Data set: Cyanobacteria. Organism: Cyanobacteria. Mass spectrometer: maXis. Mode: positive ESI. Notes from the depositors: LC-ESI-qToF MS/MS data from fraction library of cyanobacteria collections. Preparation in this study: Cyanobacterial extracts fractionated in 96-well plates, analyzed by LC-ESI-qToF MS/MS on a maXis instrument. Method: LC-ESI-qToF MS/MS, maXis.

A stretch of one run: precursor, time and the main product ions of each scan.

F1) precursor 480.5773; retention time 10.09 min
-----
> 161.1301 10000
> 254.2857 9446
> 446.7816 9261
> 347.9075 9076
> 444.7940 8699
> 441.3338 8149
> 478.5213 7960
> 477.2263 7775
> 478.0092 7406
> 201.0346 7221
> 272.2928 7221
> 413.2611 7221
> 302.3571 7036
> 256.2922 6851
> 277.9276 6851
> 311.1968 6851
> 242.2823 6667
> 411.2114 6482
> 477.3140 5739
-----

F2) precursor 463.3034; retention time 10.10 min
-----
> 463.3043 10000
> 317.1798 4741
> 133.0936 3896
> 428.8224 3506
> 158.9749 3376
> 227.9600 3311
> 147.0328 3181
> 327.9272 2856
> 214.2507 2793
> 219.0282 2727
> 240.2698 2727
> 270.3191 2727
> 414.7746 2727
> 167.8504 2661
> 384.1599 2598
> 373.2001 2532
> 395.1952 2532
> 95.0867 2402
> 419.7424 2402
> 226.9477 2208
> 318.1839 2013
> 393.2157 1884
-----

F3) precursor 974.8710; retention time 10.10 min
-----
> 909.5570 10000
> 910.5580 5776
> 226.9531 3398
> 911.5701 2260
> 631.3279 1650
> 702.8758 1257
> 838.8257 1238
> 362.9236 1140
> 682.3533 1100
> 158.9598 1080
> 911.6315 1080
> 681.3971 1022
> 228.9672 1002
> 602.7199 943
> 904.6535 943
> 203.0261 923
> 504.3656 923
> 294.9387 904
> 327.9417 904
> 751.0535 884
> 456.8311 864
> 824.3626 864
-----

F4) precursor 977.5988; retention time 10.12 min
-----
> 909.5495 10000
> 910.5572 5767
> 911.5532 2510
> 631.3259 1281
> 226.9493 1059
> 681.3342 941
> 974.6118 889
> 430.9162 837
> 912.5578 797
> 931.5364 771
> 163.0554 758
> 913.5660 693
> 159.1176 667
> 522.6072 667
> 721.3218 627
> 180.1098 614
> 347.0980 614
> 407.1647 601
> 770.8759 588
> 156.9834 575
> 671.3546 575
> 963.4861 575
-----

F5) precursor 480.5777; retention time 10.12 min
-----
> 242.2756 10000
> 195.0965 8981
> 333.1513 8981
> 174.9339 8643
> 406.7150 6948
> 276.9259 6610
> 411.1379 6441
> 226.9505 6273
> 348.2038 6273
> 477.2167 6273
> 413.2795 5932
> 478.1606 5932
-----

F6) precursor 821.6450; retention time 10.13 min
-----
> 158.9620 10000
> 226.9506 7545
> 430.9094 5455
> 297.3594 4545
> 819.4627 4545
> 537.4784 4456
> 283.0734 4363
> 349.1733 4273
> 352.8315 4273
> 103.9408 4180
> 414.2673 4180
> 219.1220 4091
> 591.4898 4091
> 524.8193 4001
> 239.2216 3819
> 243.9357 3819
> 754.7192 3819
> 195.0020 3636
> 522.5920 3636
> 413.2835 3547
> 260.1453 3454
> 313.2746 3454
-----

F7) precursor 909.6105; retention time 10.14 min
-----
> 631.3290 10000
> 681.3438 3414
> 632.3322 3356
> 226.9496 2567
> 747.5009 1913
> 682.3491 1883
> 522.5987 1590
> 285.2400 1083
> 347.0971 995
> 749.5102 878
> 519.2954 771
> 633.3337 732
> 365.1001 722
> 683.3434 722
> 469.2729 712
> 470.2705 702
> 566.8832 644
> 748.5009 625
> 523.5988 556
> 227.0558 527
> 201.0854 517
> 345.0438 507
-----

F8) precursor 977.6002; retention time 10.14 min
-----
> 909.5574 10000
> 910.5562 5742
> 226.9495 3445
> 911.5560 3203
> 632.3267 1254
> 702.8581 1238
> 631.3295 1088
> 466.5264 1012
> 306.8934 846
> 605.8900 755
> 975.6926 725
> 362.9237 710
> 228.9491 695
> 499.8969 695
> 901.9735 695
> 838.8414 680
> 430.9136 665
> 509.5410 665
> 699.2850 665
> 607.2673 649
> 975.6213 649
> 716.7068 634
-----

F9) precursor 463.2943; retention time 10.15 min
-----
> 226.9529 10000
> 242.2827 9867
> 456.8281 8000
> 460.2844 7066
> 460.3868 6934
> 158.0202 6668
> 161.0239 6668
> 193.1503 6668
> 318.1870 6266
> 389.2122 6266
> 158.9622 5465
> 335.1856 5465
> 181.0515 5332
> 461.3994 5332
> 349.1557 5199
> 186.8846 5066
> 228.9551 4801
> 393.2170 4801
> 461.2637 4801
> 324.6521 4668
> 317.1892 3732
-----

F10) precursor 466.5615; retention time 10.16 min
-----
> 242.2799 10000
> 463.2812 8218
> 424.2686 7119
> 270.3066 6846
> 331.1683 6710
> 129.0812 6437
> 131.9893 6300
> 463.3185 6300
> 283.1780 6024
> 400.8058 6024
> 463.7726 5887
> 243.2780 5751
> 464.2901 5614
> 193.0372 5478
> 462.9532 5478
> 159.0804 5341
> 263.2658 5341
> 284.8483 5205
> 335.1787 5205
> 200.9474 4792
-----

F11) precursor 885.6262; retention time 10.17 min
-----
> 495.2982 10000
> 496.3027 5488
> 413.2626 5020
> 226.9500 3271
> 410.4609 2256
> 882.6125 1830
> 242.9180 1586
> 523.6068 1423
> 335.0549 1240
> 366.9257 1077
> 415.2048 1077
> 411.4725 1057
> 128.0454 1036
> 412.8156 1036
> 456.8475 1036
> 270.9745 1016
> 259.1071 935
> 285.2650 935
> 414.2645 935
> 460.9257 935
> 602.5495 935
> 322.9408 915
-----

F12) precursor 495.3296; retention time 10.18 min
-----
> 226.9516 10000
> 493.5493 3987
> 294.9412 2024
> 362.9274 1965
> 270.2842 1653
> 430.9182 1453
> 393.3035 1368
> 363.8069 1311
> 258.7841 1254
> 267.2954 1254
> 335.1465 1254
> 492.5529 1254
> 148.9604 1225
> 456.2427 1225
> 430.1599 1196
> 463.7762 1196
> 158.9625 1168
> 455.3080 1168
> 465.2778 1168
> 490.4170 1168
> 288.9208 1111
> 313.2267 1111
-----

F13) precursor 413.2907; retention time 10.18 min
-----
> 411.4724 10000
> 301.1418 5938
> 410.4713 4740
> 236.9044 2500
> 245.0666 2449
> 411.2005 2344
> 411.4413 2189
> 184.0718 2084
> 262.0697 2084
> 280.8991 2084
> 367.1779 1980
> 373.1627 1980
> 245.2411 1824
> 347.1701 1824
> 371.2238 1824
> 389.1702 1824
> 189.0122 1720
> 371.1605 1459
-----

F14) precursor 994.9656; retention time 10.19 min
-----
> 522.5951 10000
> 523.6002 4917
> 524.6019 2014
> 226.9454 1151
> 796.7806 808
> 362.9268 781
> 765.3804 767
> 346.7772 671
> 379.9287 657
> 184.8909 630
> 158.9651 575
> 408.2959 562
> 207.1249 548
> 440.8042 548
> 640.0139 548
> 966.8542 534
> 517.4935 521
> 519.5192 521
> 816.3839 521
> 846.6436 521
> 893.7766 521
> 992.4554 521
-----

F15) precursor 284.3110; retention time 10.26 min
-----
> 266.2876 10000
> 206.9698 9379
> 239.0253 9170
> 268.2947 8542
> 244.2567 8130
> 265.0221 7921
> 143.0066 7711
> 216.9157 7711
> 245.8830 7502
> 250.1612 7292
-----

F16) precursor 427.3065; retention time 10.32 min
-----
> 226.9504 10000
> 425.2855 3392
> 158.9612 2250
> 220.1195 2071
> 339.2169 1894
> 234.1766 1858
> 187.1461 1715
> 329.1756 1642
> 311.2989 1608
> 294.9388 1571
> 424.2727 1536
> 227.9626 1500
> 425.5014 1500
> 424.4873 1465
> 265.1290 1358
> 359.1822 1322
> 397.0413 1322
> 130.9920 1286
> 242.8563 1108
-----

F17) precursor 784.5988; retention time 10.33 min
-----
> 226.9501 10000
> 608.5226 6575
> 158.9599 6265
> 609.5171 3832
> 199.0224 3418
> 754.4120 2900
> 467.2235 2693
> 646.8022 2641
> 514.8924 2538
> 325.2839 2486
> 297.0926 2383
> 427.3032 2383
> 511.8036 2383
> 164.1147 2331
> 447.9268 2331
> 307.9265 2280
> 264.8731 2228
> 299.3058 2228
> 739.6223 2176
> 513.8362 2124
> 609.6291 2124
> 282.7193 2071
-----

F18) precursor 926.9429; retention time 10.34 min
-----
> 522.5956 10000
> 523.6003 2905
> 226.9510 2251
> 524.5989 1204
> 158.9636 1047
> 651.8888 995
> 362.9285 903
> 164.9342 681
> 469.9462 641
> 525.6058 641
> 923.0364 628
> 864.4954 615
> 432.9248 602
> 923.9985 602
> 265.9820 589
> 462.8245 589
> 335.9186 576
> 467.5505 576
> 534.5723 576
> 722.4733 576
> 368.8876 563
> 806.5120 550
-----

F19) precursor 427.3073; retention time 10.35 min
-----
> 226.9519 10000
> 158.9624 3556
> 425.2903 3332
> 425.4886 2933
> 425.7989 2933
> 397.2357 2356
> 424.4776 2177
> 334.8508 2133
> 288.9270 2044
> 359.2350 1955
> 412.3950 1911
> 385.2463 1867
> 413.4424 1867
> 400.7658 1822
> 271.2038 1778
> 292.9598 1778
> 296.1021 1778
> 386.3203 1778
> 425.3596 1689
> 178.8838 1645
> 208.8178 1555
> 298.9892 1555
-----

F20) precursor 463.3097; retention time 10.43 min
-----
> 430.9056 10000
> 292.2002 7208
> 226.9498 6977
> 156.9860 6046
> 270.8691 5815
> 423.0020 5699
> 414.7620 5581
> 461.2452 5581
> 461.1597 5465
> 333.9513 5347
> 136.9436 5231
> 271.1476 5231
> 346.7795 4884
> 375.2209 4884
> 201.0231 4535
> 428.2245 4535
> 305.1489 4301
> 132.0874 4069
> 294.1118 4069
> 325.2438 4069
> 453.8932 4069
> 158.9741 3835
-----

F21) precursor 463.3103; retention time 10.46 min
-----
> 226.9445 10000
> 461.3284 10000
> 107.0849 8528
> 239.1787 8236
> 265.9684 7938
> 428.2269 7938
> 242.2834 7497
> 227.9592 7354
> 337.1447 7354
> 158.9652 7056
> 347.7882 6913
> 268.8845 6615
> 347.1798 6472
> 270.3233 6323
> 326.9257 6323
> 460.4461 5882
> 149.0229 5733
> 461.7966 5733
> 377.1856 5441
> 461.4845 5441
> 461.7196 5441
-----

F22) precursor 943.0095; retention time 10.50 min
-----
> 522.5954 10000
> 523.6006 9023
> 226.9521 3340
> 362.9210 993
> 228.9533 959
> 106.9513 942
> 523.4447 873
> 453.8896 856
> 524.6030 770
> 822.5063 770
> 265.9592 753
> 459.4952 753
> 525.6280 753
> 566.2442 736
> 685.1534 736
> 261.1131 702
> 664.2666 702
> 883.6885 702
> 570.9905 685
> 838.4272 685
> 911.6651 685
> 940.6133 685
-----

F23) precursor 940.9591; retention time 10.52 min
-----
> 522.5954 10000
> 523.5991 2485
> 226.9515 1277
> 524.5972 893
> 875.4644 836
> 809.5485 779
> 158.9605 746
> 362.9232 723
> 582.2240 667
> 431.9183 656
> 702.8659 644
> 498.8970 599
> 634.8647 599
> 906.8086 599
> 107.9620 565
> 227.9521 565
> 362.9632 565
> 509.3059 542
> 505.2238 531
> 521.3877 520
> 230.1399 497
> 537.7372 486
-----

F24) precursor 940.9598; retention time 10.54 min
-----
> 522.5939 10000
> 523.5982 4875
> 226.9492 1927
> 524.5989 1859
> 158.9611 873
> 522.7585 760
> 875.4490 681
> 437.2277 590
> 634.7892 590
> 132.9875 555
> 313.2036 555
> 368.4351 555
> 268.9557 544
> 284.0615 533
> 346.9120 533
> 129.9872 522
> 712.1138 522
> 596.8882 510
> 666.8182 510
> 198.9680 499
> 200.9475 499
> 708.3163 499
-----

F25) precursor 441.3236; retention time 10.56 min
-----
> 306.8992 10000
> 158.9633 8394
> 109.0003 6664
> 133.9049 6173
> 226.9467 6173
> 315.1530 6173
> 437.2906 5925
> 439.2827 5553
> 287.1460 5434
> 330.2188 5062
> 392.0236 5062
> 439.3561 5062
> 185.8870 4938
> 262.9001 4938
> 382.2071 4938
> 371.1643 4690
> 263.9790 4566
> 315.2006 4566
> 390.2484 4566
> 438.8484 4566
> 173.0175 4443
> 302.8236 4443
-----

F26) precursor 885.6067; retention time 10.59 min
-----
> 466.5395 10000
> 882.5927 5000
> 226.9457 4317
> 882.4871 3473
> 710.2745 2843
> 657.3530 2632
> 848.4255 2422
> 442.2916 2368
> 761.4792 2368
> 816.6997 2368
> 473.8237 2316
> 814.5797 2316
> 135.0037 2263
> 158.9622 2263
> 445.8816 2211
> 758.8948 2211
> 376.2589 2159
> 441.2908 2159
> 481.5390 2159
> 522.6003 2159
> 463.0125 2106
> 771.5128 2106
-----

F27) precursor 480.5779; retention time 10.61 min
-----
> 441.2974 10000
> 442.2986 3552
> 256.3021 715
> 254.1528 670
> 403.3599 579
> 329.1217 545
> 315.1630 511
> 345.9655 511
> 171.0006 477
> 415.2622 477
> 226.2592 465
> 346.1358 465
> 151.1445 443
> 344.8669 431
> 185.8851 420
> 410.2238 420
> 438.8711 420
> 441.7986 420
> 443.3046 420
> 280.8954 409
> 365.8058 409
> 239.1547 397
-----

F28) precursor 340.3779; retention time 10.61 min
-----
> 338.1823 10000
> 322.8515 9163
> 158.9625 8957
> 299.0789 8957
> 107.0069 8332
> 195.9209 7708
> 301.1509 7708
> 314.7003 7502
> 327.2001 7502
> 242.9057 7289
> 338.2538 7289
> 338.3431 5000
-----

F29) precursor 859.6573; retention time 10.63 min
-----
> 441.2976 10000
> 442.3002 3154
> 443.3021 1051
> 522.5944 931
> 315.1539 441
> 226.9511 419
> 523.5981 331
-----

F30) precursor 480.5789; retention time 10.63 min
-----
> 441.2955 10000
> 442.2990 2765
> 443.3058 550
> 296.3277 505
> 176.1735 470
> 270.3159 470
> 277.1714 452
> 254.2801 417
> 257.2966 408
> 439.2788 390
> 171.0028 364
> 439.1495 346
> 269.0805 337
> 295.9338 337
> 249.1232 328
> 284.2838 328
> 315.1482 310
> 351.1367 310
> 477.2694 310
> 256.2918 266
-----

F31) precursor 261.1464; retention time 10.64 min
-----
> 259.1204 10000
> 190.9851 9608
> 178.9846 9421
> 259.2059 9037
> 257.9290 8458
> 84.9270 8075
> 154.9208 8075
> 174.8578 7883
> 184.8848 7883
> 259.2836 7496
-----

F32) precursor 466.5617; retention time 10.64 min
-----
> 464.2926 10000
> 265.9601 8836
> 427.2740 8488
> 386.9811 7325
> 149.1397 6629
> 463.7791 6275
> 149.0230 6161
> 366.0944 5579
> 252.8837 5231
> 352.9777 5231
> 420.3378 5000
> 362.9254 4766
> 464.3809 4766
> 464.7826 4766
> 313.1622 4649
> 149.0497 4418
> 226.9418 4418
> 295.1743 4418
> 350.8124 4301
> 193.9116 4184
> 451.7038 4184
> 382.8695 4067
-----

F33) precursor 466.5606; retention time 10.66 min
-----
> 149.0230 10000
> 283.2981 6546
> 424.3375 6430
> 463.2778 6430
> 184.8846 6068
> 352.8094 5953
> 464.2876 5953
> 275.1638 5832
> 463.7723 5832
> 414.7580 5711
> 427.2774 5596
> 457.9345 5596
> 463.3892 5475
> 464.5135 5354
> 127.1462 5239
> 262.1009 5118
> 177.0065 5000
> 420.3130 5000
> 449.3551 5000
> 355.1084 4879
> 419.3117 4879
> 158.9647 4761
-----

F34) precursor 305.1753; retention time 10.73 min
-----
> 303.1127 10000
> 212.2362 6429
> 275.2031 6429
> 207.0294 6288
> 135.0451 5000
-----

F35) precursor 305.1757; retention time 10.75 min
-----
> 303.1438 10000
> 161.0772 7969
> 205.2271 6483
> 212.8549 6483
> 303.1968 5944
> 122.0943 5808
> 238.7455 5808
> 173.9934 5675
> 235.1307 5406
> 247.1329 5133
> 303.1029 5000
> 238.9072 4864
> 302.1221 4728
-----

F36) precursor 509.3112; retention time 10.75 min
-----
> 441.2978 10000
> 442.2987 2517
> 507.3261 1410
> 306.9013 940
> 506.3347 711
> 240.2732 674
> 507.1455 590
> 325.7292 578
> 210.7839 566
> 232.1313 542
> 346.8173 542
> 316.1557 530
> 446.8283 530
> 506.5541 530
> 467.8261 518
> 119.9705 494
> 254.2828 470
> 506.8094 470
> 134.9969 458
> 371.1618 458
> 425.1792 458
> 453.7856 422
-----

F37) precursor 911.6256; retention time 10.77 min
-----
> 631.3307 10000
> 683.3539 7154
> 285.2419 6835
> 749.5150 6193
> 632.3344 6054
> 469.2756 4448
> 226.9534 3946
> 685.3583 3717
> 684.3555 3256
> 823.3635 3256
> 337.2737 3027
> 750.5228 3027
> 265.9595 2936
> 492.5427 2889
> 522.6122 2798
> 909.5973 2660
> 429.2723 2523
> 495.5664 2477
> 494.5656 2430
> 362.9240 2339
> 908.6733 2247
> 347.0934 2202
-----

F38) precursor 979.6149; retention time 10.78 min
-----
> 911.5736 10000
> 912.5710 6318
> 911.6900 1917
> 226.9510 1765
> 560.5016 1631
> 914.5731 1562
> 441.2961 1479
> 913.5766 1328
> 430.9070 1277
> 770.8539 1261
> 442.3058 1143
> 561.5060 1109
> 227.9527 1059
> 631.3253 1042
> 945.7314 1042
> 683.3627 941
> 430.9977 857
> 457.2757 857
> 226.9846 840
> 371.1687 807
> 310.9200 790
> 128.9546 773
-----

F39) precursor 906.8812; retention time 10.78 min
-----
> 631.3242 10000
> 226.9511 7769
> 285.2413 4604
> 903.5576 4102
> 632.3361 3706
> 362.9253 2986
> 770.8500 2878
> 702.8881 2842
> 430.9205 2517
> 265.9609 2482
> 749.5159 2446
> 634.8632 2374
> 683.3643 2374
> 227.9508 2230
> 566.8923 2230
> 678.7771 2086
> 839.5290 2086
> 337.2817 1907
> 705.9015 1907
> 288.9205 1870
> 628.2957 1870
> 315.1701 1835
-----

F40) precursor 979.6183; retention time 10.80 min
-----
> 911.5688 10000
> 912.5743 4822
> 226.9501 2145
> 362.9303 2008
> 913.5707 1721
> 631.3320 1407
> 683.3607 1326
> 914.5633 1311
> 933.5679 1271
> 723.3492 1257
> 441.2984 984
> 649.9748 738
> 560.5618 724
> 561.5060 697
> 531.2187 670
> 226.9812 656
> 265.9691 629
> 357.1748 615
> 475.2984 615
> 501.0239 601
> 812.8492 601
> 847.3255 601
-----

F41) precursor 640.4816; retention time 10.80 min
-----
> 226.9506 10000
> 277.1023 8910
> 507.3113 8910
> 637.9688 8283
> 638.7244 7815
> 573.0845 7188
> 236.9867 7033
> 569.3154 7033
> 611.4291 7033
> 283.2665 6874
> 441.3008 6720
> 637.5530 6720
> 106.9842 6566
> 606.8071 6566
> 330.7410 6406
> 284.2574 6252
> 607.3956 6252
> 311.2919 6093
> 312.2935 6093
> 549.4125 6093
> 500.8591 5938
> 595.4526 5938
-----

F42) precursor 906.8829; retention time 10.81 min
-----
> 226.9505 10000
> 683.3652 7773
> 631.3364 5840
> 362.9221 4873
> 903.5577 4412
> 904.5760 4243
> 158.9598 3235
> 285.2390 3066
> 566.9011 3025
> 634.8851 2942
> 632.3376 2856
> 547.4720 2688
> 337.2709 2605
> 770.8640 2605
> 750.5130 2563
> 684.3495 2522
> 523.7546 2311
> 702.8661 2311
> 548.4613 2269
> 119.0871 2101
> 397.9262 2059
> 564.6638 1975
-----

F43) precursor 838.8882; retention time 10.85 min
-----
> 226.9503 10000
> 362.9157 2015
> 294.9324 1423
> 421.2595 1423
> 441.2936 1364
> 430.9106 1305
> 566.8871 1305
> 702.8604 1166
> 770.8420 1087
> 567.8900 1028
> 579.2785 929
> 771.4227 929
> 818.4906 929
> 194.9630 870
> 422.4490 870
> 431.1613 870
> 375.2513 850
> 502.8593 850
> 775.4244 850
> 85.0846 830
> 417.3839 830
> 421.2146 830
-----

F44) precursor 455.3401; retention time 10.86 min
-----
> 320.8655 10000
> 252.8685 9750
> 315.1560 8391
> 347.2018 6174
> 182.8901 5554
> 450.8830 5554
> 388.8777 5432
> 413.2551 5432
> 175.0102 5185
> 184.8857 5060
> 275.1040 5060
> 389.7377 5060
> 249.9150 4937
> 453.2008 4937
> 232.2094 4815
> 453.2940 4815
> 434.9011 4443
> 213.9910 4321
> 385.1856 4321
> 414.2701 3456
-----

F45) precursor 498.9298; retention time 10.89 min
-----
> 226.9513 10000
> 455.3096 4602
> 362.9250 3606
> 158.9631 2710
> 456.3136 2423
> 496.3335 1630
> 227.9531 1527
> 496.5620 1365
> 320.8633 1120
> 409.8116 1018
> 175.0141 937
> 454.8051 937
> 463.2856 917
> 430.9386 896
> 318.8651 876
> 363.9307 876
> 495.8459 876
> 356.2568 835
> 427.1954 815
> 441.2955 815
> 495.5690 815
> 458.8120 794
-----

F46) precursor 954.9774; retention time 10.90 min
-----
> 522.5975 10000
> 226.9511 4224
> 523.6011 3447
> 536.6107 1859
> 441.2955 1282
> 525.6217 1137
> 745.5376 1029
> 158.9656 903
> 216.9153 903
> 524.6010 903
> 867.0995 903
> 951.6562 903
> 952.5782 903
> 298.9251 884
> 938.4595 884
> 594.2717 867
> 811.9057 867
> 832.3799 867
> 869.7974 830
> 494.5577 812
> 362.9345 794
> 526.2523 794
-----

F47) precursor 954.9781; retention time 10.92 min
-----
> 522.5959 10000
> 523.5984 5630
> 226.9492 1232
> 524.6002 948
> 525.6002 853
> 951.5740 699
> 517.2371 663
> 313.2853 652
> 382.2733 652
> 705.6870 628
> 740.5402 616
> 521.3551 569
> 410.8673 557
> 309.3730 545
> 366.9167 545
> 592.8164 545
> 952.5911 533
> 158.9594 521
> 184.8871 521
> 259.9141 521
> 537.6243 521
> 817.8016 521
-----

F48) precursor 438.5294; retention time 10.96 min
-----
> 315.1797 10000
> 241.2668 9804
> 46.9100 9598
> 227.1994 9393
> 300.9601 8576
> 195.9788 8371
> 250.2172 8371
> 242.2832 8165
> 186.2211 7964
> 215.1309 7964
> 403.1788 7964
> 214.2494 7759
> 435.2582 7759
> 189.0262 7554
> 267.1478 7554
> 306.7151 7348
> 319.3520 7348
> 371.1659 6942
> 436.4694 5920
> 436.7270 5308
-----

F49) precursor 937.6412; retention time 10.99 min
-----
> 226.9488 10000
> 522.5956 9030
> 523.6011 4335
> 362.9213 4159
> 566.8857 3185
> 631.3277 3185
> 775.5291 3141
> 770.8495 3009
> 158.9610 2965
> 702.8503 2698
> 508.5773 2566
> 209.0357 2522
> 430.9117 2346
> 734.7078 2302
> 632.3345 2257
> 385.1541 2212
> 866.6176 2168
> 365.1042 2123
> 808.7545 2079
> 357.8921 2035
> 455.3142 1991
> 624.2935 1991
-----

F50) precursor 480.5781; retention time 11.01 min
-----
> 441.2976 10000
> 289.1779 2597
> 478.3075 2489
> 442.2996 2337
> 443.3132 1320
> 242.2818 1254
> 127.1443 1234
> 240.2663 1125
> 275.1668 1125
> 420.3616 1125
> 434.3393 1060
> 293.1669 1038
> 305.1139 1038
> 308.1831 1038
> 437.8488 1017
> 151.0706 995
> 228.2686 952
> 284.3372 952
> 141.1275 931
> 337.1591 931
> 149.0193 887
> 150.0279 865
-----

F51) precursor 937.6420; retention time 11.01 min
-----
> 522.5942 10000
> 226.9482 9014
> 657.3495 5964
> 430.9167 4304
> 523.5954 3810
> 634.8729 3675
> 455.3096 3093
> 770.8501 2959
> 608.3408 2824
> 683.3474 2824
> 684.3550 2690
> 362.9251 2645
> 314.2652 2600
> 684.3029 2600
> 559.4532 2466
> 319.1315 2331
> 659.3604 2331
> 293.2078 2287
> 702.8528 2287
> 868.6528 2242
> 306.8964 2197
> 631.3407 2197
-----

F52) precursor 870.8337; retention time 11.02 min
-----
> 441.2938 10000
> 455.3084 4714
> 456.3167 3608
> 226.9493 3142
> 438.5009 2610
> 442.2972 1918
> 439.5047 1731
> 430.9137 1665
> 634.8732 1438
> 158.9620 1318
> 457.3169 892
> 315.1567 865
> 168.9580 852
> 362.9293 852
> 868.5423 732
> 320.8546 652
> 152.2004 639
> 312.2574 639
> 386.1863 639
> 702.8560 639
> 805.5834 626
> 866.6102 626
-----

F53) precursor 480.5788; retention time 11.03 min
-----
> 441.2911 10000
> 127.1492 5037
> 477.3098 4741
> 141.1661 4297
> 372.2672 4297
> 442.2982 4147
> 174.9398 4072
> 121.0258 3778
> 111.1137 3703
> 444.2787 3556
> 275.1613 3481
> 148.9918 3406
> 434.3344 3406
> 471.8686 3332
> 149.0250 3259
> 228.2635 2888
> 275.1052 2816
> 150.0261 2741
> 170.9929 2741
> 207.8185 2741
> 253.0310 2741
> 478.3017 2666
-----

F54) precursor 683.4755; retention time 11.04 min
-----
> 436.2153 10000
> 226.9509 8913
> 680.4382 8691
> 249.1521 5325
> 173.0733 5218
> 217.0069 4782
> 498.6884 4782
> 634.8780 4675
> 252.8727 4564
> 273.1577 4456
> 311.9421 4456
> 254.1085 4346
> 613.3467 4346
> 614.4994 4346
> 681.6446 4346
> 129.9828 4238
> 502.7270 4238
> 679.4308 4238
> 132.0718 4131
> 296.1915 4131
> 319.2358 4131
> 329.2554 4131
-----

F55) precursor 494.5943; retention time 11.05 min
-----
> 455.3133 10000
> 456.3148 2244
> 158.9644 1354
> 226.9519 662
> 362.9272 536
> 451.0031 480
> 322.7407 449
> 492.9318 425
> 242.2827 410
> 492.5517 386
> 470.8143 362
> 455.4799 354
> 471.8105 354
> 350.8132 338
> 438.1294 338
> 454.7980 338
> 456.1322 338
> 457.3190 338
> 472.8547 338
> 233.7991 331
> 373.7661 331
> 442.7823 331
-----

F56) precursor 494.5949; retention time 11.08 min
-----
> 455.3137 10000
> 456.3141 2798
> 226.9500 1701
> 457.3195 452
> 242.2831 408
> 491.3013 358
> 379.0635 339
> 305.8802 326
> 308.6676 320
> 492.3019 314
> 156.9914 307
> 171.0084 295
> 274.7981 295
> 451.4552 295
> 362.9316 289
> 455.1586 289
> 465.7894 282
> 278.8012 276
> 489.3679 276
> 437.2340 263
> 463.2702 263
> 268.3014 257
-----

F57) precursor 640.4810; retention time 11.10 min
-----
> 283.2566 10000
> 158.9640 9529
> 569.3181 8118
> 455.3002 6471
> 637.4069 6353
> 237.1122 6000
> 638.0050 6000
> 597.0074 5882
> 226.9557 5647
> 311.3304 5529
> 607.3953 5529
> 619.7540 5529
> 599.4559 5412
> 483.5208 5294
> 495.3246 5294
> 463.8354 5176
> 472.8974 5176
> 638.5286 5176
> 315.1238 4941
> 598.5645 4941
> 305.2502 4824
> 528.8542 4824
-----

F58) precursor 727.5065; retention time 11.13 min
-----
> 592.8199 10000
> 524.8263 8124
> 686.4465 7878
> 184.8857 6999
> 189.0483 5752
> 373.1575 5752
> 710.5500 5752
> 362.9141 5499
> 495.2000 5499
> 656.9689 5499
> 724.4529 5499
> 705.4769 5250
> 723.6014 5250
> 388.8421 5126
> 311.2563 5000
> 455.2973 4877
> 293.1568 4750
> 547.6310 4750
> 583.3870 4750
> 679.5224 4750
> 725.7391 4750
> 133.0843 4624
-----

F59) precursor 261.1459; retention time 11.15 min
-----
> 259.1523 10000
> 257.0961 8740
> 259.2823 7961
> 135.0062 5050
> 259.1201 4563
> 127.1462 4370
> 231.8464 4273
> 258.0991 4273
> 130.9807 4077
> 177.1234 4077
> 190.1283 4077
> 238.9393 4077
> 259.0848 3981
> 230.8717 3884
> 258.2781 3884
> 173.0392 3690
> 139.0786 3594
> 123.9064 3398
-----

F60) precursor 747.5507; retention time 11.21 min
-----
> 469.2782 10000
> 226.9521 8077
> 519.2965 4865
> 470.2873 3797
> 522.6075 3689
> 301.2165 3583
> 494.5590 3423
> 745.5909 3315
> 520.2933 3209
> 745.4088 3047
> 447.9130 2887
> 332.2267 2833
> 56.9489 2782
> 127.0475 2622
> 145.9923 2622
> 158.9650 2622
> 218.9224 2622
> 335.2626 2622
> 519.7316 2622
> 223.9481 2568
> 310.2921 2568
> 321.2117 2514
-----
